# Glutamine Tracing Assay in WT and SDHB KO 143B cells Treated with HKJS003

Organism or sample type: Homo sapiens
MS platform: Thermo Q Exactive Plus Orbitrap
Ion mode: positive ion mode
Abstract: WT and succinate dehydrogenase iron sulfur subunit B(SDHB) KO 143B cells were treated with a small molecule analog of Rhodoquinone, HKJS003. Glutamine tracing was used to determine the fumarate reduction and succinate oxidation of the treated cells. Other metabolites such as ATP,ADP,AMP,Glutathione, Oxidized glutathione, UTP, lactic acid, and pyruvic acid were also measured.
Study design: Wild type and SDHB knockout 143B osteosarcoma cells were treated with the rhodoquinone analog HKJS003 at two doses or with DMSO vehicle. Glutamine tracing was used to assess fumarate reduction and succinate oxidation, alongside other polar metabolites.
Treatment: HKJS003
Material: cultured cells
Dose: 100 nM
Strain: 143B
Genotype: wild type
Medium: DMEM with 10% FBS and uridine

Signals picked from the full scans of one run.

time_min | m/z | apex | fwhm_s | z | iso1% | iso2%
7.60 | 160.076 | 3.9e4 | 13 | - | - | -
7.60 | 78.786 | 3.1e4 | 7 | - | - | -
7.60 | 322.107 | 2.9e4 | 9 | - | - | -
7.62 | 448.051 | 5.0e5 | 13 | - | - | -
7.62 | 179.041 | 4.5e5 | 12 | - | - | -
7.62 | 177.044 | 4.0e5 | 13 | - | - | -
7.62 | 342.044 | 3.0e5 | 13 | - | - | -
7.62 | 393.051 | 3.0e5 | 13 | - | - | -
7.62 | 503.051 | 3.0e5 | 12 | - | - | -
7.62 | 283.050 | 2.6e5 | 12 | - | - | -
7.62 | 442.060 | 2.6e5 | 12 | - | - | -
7.62 | 287.044 | 2.3e5 | 13 | - | - | -
7.62 | 450.048 | 2.1e5 | 14 | - | - | -
7.62 | 495.063 | 2.0e5 | 13 | - | - | -
7.62 | 707.076 | 1.9e5 | 13 | - | - | -
7.62 | 721.056 | 1.3e5 | 12 | - | - | -
7.62 | 181.038 | 1.2e5 | 13 | - | - | -
7.62 | 554.057 | 1.1e5 | 12 | - | - | -
7.62 | 658.067 | 8.7e4 | 12 | - | - | -
7.62 | 289.041 | 8.7e4 | 10 | - | - | -
7.62 | 198.011 | 8.7e4 | 25 | - | - | -
7.62 | 79.229 | 7.9e4 | 12 | - | - | -
7.62 | 550.063 | 7.2e4 | 10 | 1 | 52 | -
7.62 | 79.007 | 6.8e4 | 12 | - | - | -
7.62 | 79.451 | 6.7e4 | 10 | - | - | -
7.62 | 603.066 | 6.7e4 | 12 | - | - | -
7.62 | 241.130 | 6.3e4 | 13 | - | - | -
7.62 | 452.045 | 5.5e4 | 10 | - | - | -
7.62 | 232.044 | 5.5e4 | 12 | - | - | -
7.62 | 339.048 | 5.1e4 | 9 | - | - | -
7.62 | 743.096 | 5.1e4 | 17 | - | - | -
7.62 | 611.055 | 5.0e4 | 7 | - | - | -
7.62 | 445.054 | 4.4e4 | 13 | - | - | -
7.62 | 447.052 | 3.7e4 | 10 | - | - | -
7.62 | 206.191 | 3.6e4 | 20 | - | - | -
7.62 | 84.064 | 3.5e4 | 16 | - | - | -
7.62 | 263.133 | 3.5e4 | 30 | - | - | -
7.62 | 79.673 | 3.4e4 | 9 | - | - | -
7.65 | 336.053 | 5.1e5 | 13 | - | - | -
7.65 | 395.048 | 2.0e5 | 12 | - | - | -
7.65 | 389.057 | 1.3e5 | 13 | - | - | -
7.65 | 607.060 | 1.2e5 | 12 | - | - | -
7.65 | 605.064 | 1.2e5 | 12 | - | - | -
7.65 | 552.061 | 1.1e5 | 13 | - | - | -
7.65 | 308.091 | 1.1e5 | 33 | - | - | -
7.65 | 344.042 | 7.6e4 | 12 | - | - | -
7.65 | 553.059 | 7.4e4 | 14 | - | - | -
7.65 | 397.045 | 6.1e4 | 9 | - | - | -
7.65 | 741.098 | 5.3e4 | 14 | - | - | -
7.65 | 257.150 | 4.7e4 | 10 | - | - | -
7.65 | 264.054 | 4.0e4 | 7 | - | - | -
7.65 | 366.082 | 3.2e4 | 9 | - | - | -
7.67 | 285.047 | 4.2e5 | 12 | - | - | -
7.67 | 274.092 | 3.6e5 | 10 | - | - | -
7.67 | 391.054 | 3.3e5 | 13 | - | - | -
7.67 | 118.069 | 1.3e5 | 16 | - | - | -
7.67 | 660.064 | 9.5e4 | 12 | - | - | -
7.67 | 163.072 | 7.6e4 | 19 | - | - | -
7.67 | 609.058 | 7.2e4 | 13 | - | - | -
7.67 | 656.070 | 5.9e4 | 12 | - | - | -
7.67 | 662.061 | 5.8e4 | 13 | - | - | -
7.67 | 346.125 | 4.8e4 | 7 | - | - | -
7.67 | 137.108 | 3.1e4 | 13 | - | - | -
7.67 | 123.092 | 2.6e4 | 17 | - | - | -
7.70 | 252.108 | 1.2e5 | 10 | - | - | -
7.70 | 178.071 | 1.1e5 | 10 | - | - | -
7.70 | 302.071 | 1.1e5 | 6 | - | - | -
7.70 | 87.092 | 8.4e4 | 42 | - | - | -
7.70 | 241.119 | 6.9e4 | 22 | - | - | -
7.70 | 180.087 | 6.8e4 | 11 | - | - | -
7.70 | 739.102 | 5.4e4 | 20 | - | - | -
7.70 | 193.099 | 5.3e4 | 13 | - | - | -
7.72 | 239.139 | 3.4e5 | 36 | - | - | -
7.72 | 154.087 | 3.2e5 | 6 | - | - | -
7.72 | 214.099 | 1.3e5 | 30 | - | - | -
7.72 | 130.050 | 1.0e5 | 24 | - | - | -
7.72 | 220.118 | 8.0e4 | 19 | - | - | -
7.72 | 141.007 | 5.7e4 | 33 | - | - | -
7.72 | 297.243 | 5.6e4 | 14 | - | - | -
7.72 | 202.108 | 4.3e4 | 56 | - | - | -
7.72 | 400.244 | 3.9e4 | 9 | - | - | -
7.72 | 259.191 | 3.2e4 | 16 | - | - | -
7.74 | 115.123 | 4.5e5 | 75 | - | - | -
7.74 | 191.103 | 2.8e5 | 9 | - | - | -
7.74 | 136.079 | 1.8e5 | 16 | - | - | -
7.74 | 271.133 | 1.7e5 | 16 | - | - | -
7.74 | 305.070 | 1.6e5 | 9 | - | - | -
7.74 | 180.003 | 1.4e5 | 9 | - | - | -
7.74 | 307.027 | 1.3e5 | 6 | - | - | -
7.74 | 288.153 | 1.3e5 | 12 | - | - | -
7.74 | 282.146 | 1.1e5 | 19 | - | - | -
7.74 | 187.108 | 1.1e5 | 11 | - | - | -
7.74 | 252.989 | 8.9e4 | 6 | - | - | -
7.74 | 233.107 | 8.2e4 | 20 | - | - | -
7.74 | 277.200 | 7.0e4 | 13 | - | - | -
7.74 | 221.988 | 6.2e4 | 6 | - | - | -
7.74 | 531.409 | 4.6e4 | 13 | - | - | -
7.74 | 223.169 | 3.9e4 | 29 | - | - | -
7.77 | 311.139 | 3.7e5 | 7 | - | - | -
7.77 | 106.087 | 2.7e5 | 13 | - | - | -
7.77 | 354.135 | 2.1e5 | 9 | - | - | -
7.77 | 402.133 | 2.1e5 | 10 | - | - | -
7.77 | 283.075 | 2.0e5 | 13 | - | - | -
7.77 | 424.116 | 1.9e5 | 9 | - | - | -
7.77 | 304.100 | 1.9e5 | 9 | - | - | -
7.77 | 194.085 | 1.6e5 | 16 | - | - | -
7.77 | 271.146 | 1.5e5 | 14 | - | - | -
7.77 | 349.118 | 1.4e5 | 10 | - | - | -
7.77 | 171.096 | 1.4e5 | 14 | - | - | -
7.77 | 355.131 | 1.2e5 | 16 | - | - | -
7.77 | 120.056 | 1.1e5 | 13 | - | - | -
7.77 | 205.119 | 1.1e5 | 10 | - | - | -
7.77 | 174.088 | 1.1e5 | 10 | - | - | -
7.77 | 284.197 | 9.0e4 | 10 | - | - | -
7.77 | 140.107 | 8.7e4 | 92 | - | - | -
7.77 | 422.106 | 8.3e4 | 9 | - | - | -
7.77 | 219.027 | 8.1e4 | 9 | - | - | -
7.77 | 441.157 | 7.5e4 | 10 | - | - | -
7.77 | 354.078 | 6.9e4 | 7 | - | - | -
7.77 | 216.981 | 6.8e4 | 11 | - | - | -
7.77 | 159.077 | 5.9e4 | 14 | - | - | -
7.77 | 193.085 | 5.8e4 | 16 | - | - | -
7.77 | 209.154 | 4.9e4 | 66 | - | - | -
7.79 | 177.069 | 4.6e5 | 10 | - | - | -
7.79 | 252.144 | 3.8e5 | 11 | - | - | -
7.79 | 332.095 | 2.8e5 | 10 | - | - | -
7.79 | 310.113 | 2.4e5 | 14 | - | - | -
7.79 | 274.187 | 2.0e5 | 10 | - | - | -
7.79 | 211.109 | 1.5e5 | 17 | - | - | -
7.79 | 216.065 | 1.1e5 | 10 | - | - | -
7.79 | 458.066 | 8.1e4 | 9 | - | - | -
7.79 | 212.064 | 7.7e4 | 9 | - | - | -
7.79 | 145.134 | 7.6e4 | 61 | - | - | -
7.79 | 272.999 | 5.5e4 | 7 | - | - | -
7.82 | 136.062 | 4.5e5 | 24 | - | - | -
7.82 | 198.043 | 2.9e5 | 10 | - | - | -
7.82 | 390.106 | 2.3e5 | 10 | - | - | -
7.82 | 308.115 | 1.9e5 | 10 | - | - | -
7.82 | 317.026 | 1.5e5 | 10 | - | - | -
7.82 | 196.074 | 1.5e5 | 20 | - | - | -
7.82 | 292.103 | 1.2e5 | 13 | - | - | -
7.82 | 385.004 | 1.0e5 | 10 | - | - | -
7.82 | 230.045 | 9.3e4 | 9 | - | - | -
7.82 | 166.065 | 6.3e4 | 11 | - | - | -
7.82 | 181.122 | 5.9e4 | 55 | - | - | -
7.82 | 130.123 | 5.8e4 | 23 | - | - | -
7.82 | 263.081 | 5.6e4 | 7 | - | - | -
7.82 | 164.107 | 4.6e4 | 59 | - | - | -
7.82 | 168.978 | 4.5e4 | 9 | - | - | -
7.84 | 176.092 | 3.8e5 | 13 | - | - | -
7.84 | 214.012 | 3.7e5 | 10 | - | - | -
7.84 | 246.181 | 3.7e5 | 9 | - | - | -
7.84 | 229.118 | 3.4e5 | 14 | - | - | -
7.84 | 330.097 | 2.6e5 | 9 | - | - | -
7.84 | 407.076 | 2.6e5 | 9 | - | - | -
7.84 | 180.062 | 1.8e5 | 14 | - | - | -
7.84 | 351.069 | 1.8e5 | 9 | - | - | -
7.84 | 436.084 | 1.6e5 | 7 | - | - | -
7.84 | 261.093 | 1.5e5 | 10 | - | - | -
7.84 | 338.182 | 1.5e5 | 11 | - | - | -
7.84 | 173.041 | 1.3e5 | 10 | - | - | -
7.84 | 244.079 | 1.2e5 | 10 | - | - | -
7.84 | 206.991 | 1.2e5 | 9 | - | - | -
7.84 | 416.097 | 1.0e5 | 9 | - | - | -
7.84 | 193.095 | 1.0e5 | 9 | - | - | -
7.84 | 179.037 | 9.2e4 | 7 | - | - | -
7.84 | 396.129 | 9.0e4 | 7 | - | - | -
7.84 | 199.015 | 8.8e4 | 7 | - | - | -
7.84 | 328.114 | 8.3e4 | 6 | - | - | -
7.84 | 488.179 | 8.2e4 | 6 | - | - | -
7.84 | 415.100 | 7.9e4 | 9 | - | - | -
7.84 | 438.080 | 7.4e4 | 7 | - | - | -
7.84 | 469.079 | 7.4e4 | 6 | - | - | -
7.84 | 141.102 | 6.9e4 | 17 | - | - | -
7.84 | 318.023 | 6.7e4 | 7 | - | - | -
7.84 | 85.029 | 6.0e4 | 11 | - | - | -
7.84 | 317.193 | 5.4e4 | 7 | - | - | -
7.86 | 84.045 | 4.6e5 | 13 | - | - | -
7.86 | 146.081 | 4.5e5 | 13 | - | - | -
7.86 | 125.071 | 4.0e5 | 23 | - | - | -
7.86 | 196.064 | 3.6e5 | 9 | - | - | -
7.86 | 161.092 | 3.6e5 | 11 | - | - | -
7.86 | 142.048 | 3.3e5 | 11 | - | - | -
7.86 | 251.017 | 3.0e5 | 11 | - | - | -
7.86 | 414.102 | 2.7e5 | 10 | - | - | -
7.86 | 184.181 | 2.6e5 | 34 | - | - | -
7.86 | 121.063 | 2.5e5 | 10 | - | - | -
7.86 | 143.082 | 2.0e5 | 11 | - | - | -
7.86 | 139.988 | 1.5e5 | 7 | - | - | -
7.86 | 75.058 | 1.4e5 | 21 | - | - | -
7.86 | 216.008 | 1.3e5 | 9 | - | - | -
7.86 | 253.013 | 1.2e5 | 9 | - | - | -
7.86 | 144.066 | 1.1e5 | 27 | - | - | -
7.86 | 215.010 | 1.0e5 | 6 | - | - | -
7.86 | 437.082 | 9.4e4 | 10 | - | - | -
7.86 | 383.116 | 9.1e4 | 10 | - | - | -
7.86 | 310.176 | 8.7e4 | 6 | - | - | -
7.86 | 252.049 | 8.2e4 | 7 | - | - | -
7.86 | 126.055 | 4.0e4 | 48 | - | - | -
7.89 | 219.134 | 3.3e5 | 11 | - | - | -
